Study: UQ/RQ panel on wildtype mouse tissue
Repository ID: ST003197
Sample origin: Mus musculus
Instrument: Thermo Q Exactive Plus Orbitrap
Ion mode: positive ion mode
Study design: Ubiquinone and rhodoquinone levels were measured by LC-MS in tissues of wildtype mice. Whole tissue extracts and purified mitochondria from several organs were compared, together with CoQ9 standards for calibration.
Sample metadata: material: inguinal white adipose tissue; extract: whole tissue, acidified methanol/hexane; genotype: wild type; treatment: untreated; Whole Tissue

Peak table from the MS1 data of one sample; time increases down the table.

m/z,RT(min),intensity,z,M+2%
670.5,4.79,2.4e4,-,-
691.0,4.79,2.1e4,-,-
699.6,4.79,1.9e4,-,-
644.0,4.79,1.9e4,-,-
672.5,4.79,1.9e4,-,-
677.0,4.79,1.0e4,-,-
722.6,4.80,3.5e4,-,-
600.5,4.80,3.0e4,-,-
696.6,4.80,2.5e4,-,-
678.0,4.80,1.8e4,-,-
665.0,4.80,1.6e4,-,-
740.6,4.80,1.2e4,-,-
615.5,4.81,4.4e4,-,-
651.6,4.81,3.0e4,-,-
656.5,4.81,2.0e4,-,-
996.8,4.81,1.6e4,1,-
698.8,4.81,1.2e4,-,-
727.6,4.82,3.1e4,-,-
736.7,4.82,1.3e4,-,-
619.5,4.83,3.6e4,-,-
672.6,4.83,3.2e4,1,-
628.5,4.83,3.2e4,-,-
738.6,4.83,2.8e4,1,-
781.7,4.83,2.5e4,-,-
723.6,4.83,1.4e4,-,-
743.6,4.84,3.5e4,-,-
600.5,4.84,2.2e4,-,-
745.6,4.84,1.7e4,-,-
755.7,4.84,1.4e4,-,-
730.7,4.85,1.8e4,-,-
718.6,4.86,3.5e4,-,-
697.5,4.86,1.8e4,-,-
774.6,4.86,1.5e4,-,-
667.6,4.86,1.3e4,-,-
699.6,4.86,9.5e3,-,-
799.7,4.87,2.5e4,-,-
692.6,4.87,2.2e4,1,-
762.7,4.87,2.1e4,1,-
984.3,4.87,1.2e4,-,-
724.5,4.87,9.7e3,-,-
607.5,4.88,4.6e4,-,-
817.7,4.88,1.9e4,-,-
982.8,4.88,1.6e4,-,-
713.6,4.88,1.0e4,-,-
638.7,4.89,4.6e4,1,-
613.6,4.89,2.8e4,-,-
659.5,4.89,2.1e4,-,-
636.6,4.89,1.4e4,-,-
628.6,4.90,3.6e4,-,-
652.6,4.90,2.0e4,-,-
664.6,4.90,1.1e4,-,-
665.6,4.92,2.8e4,-,-
686.6,4.92,2.8e4,1,-
600.5,4.92,2.4e4,-,-
792.7,4.92,1.7e4,-,-
768.1,4.92,1.0e4,-,-
805.7,4.93,2.1e4,-,-
773.6,4.93,1.8e4,-,-
782.7,4.94,3.0e4,-,-
718.7,4.94,2.4e4,1,-
691.6,4.94,1.4e4,-,-
689.6,4.95,4.4e4,-,-
785.6,4.95,3.9e4,1,-
654.6,4.95,3.7e4,1,-
608.6,4.95,3.3e4,1,-
746.6,4.95,3.1e4,-,-
780.7,4.95,2.6e4,-,-
733.0,4.95,2.0e4,-,-
752.6,4.95,1.6e4,-,-
746.1,4.95,1.6e4,-,-
617.5,4.96,4.1e4,1,-
818.7,4.96,3.7e4,-,-
773.7,4.96,2.9e4,1,-
796.6,4.96,2.3e4,-,-
973.8,4.96,2.2e4,-,-
754.6,4.96,2.1e4,-,-
998.8,4.96,1.8e4,-,-
692.0,4.96,1.4e4,1,-
705.0,4.96,9.4e3,-,-
817.7,4.97,4.3e4,-,-
807.7,4.97,3.3e4,-,-
672.5,4.97,2.8e4,-,-
950.8,4.97,2.6e4,-,-
753.6,4.97,2.2e4,-,-
776.7,4.97,1.8e4,-,-
750.7,4.97,1.2e4,-,-
992.7,4.98,1.7e4,-,-
764.7,4.98,1.4e4,-,-
652.6,4.99,2.9e4,1,-
633.5,4.99,2.9e4,-,-
662.6,4.99,9.7e3,-,-
771.6,5.00,4.8e4,1,-
647.6,5.00,2.2e4,-,-
766.6,5.01,4.3e4,1,-
740.6,5.01,2.1e4,-,-
642.6,5.01,2.0e4,-,-
792.7,5.02,4.8e4,1,-
674.6,5.02,2.9e4,1,26
761.6,5.02,2.3e4,-,-
679.6,5.02,1.4e4,-,-
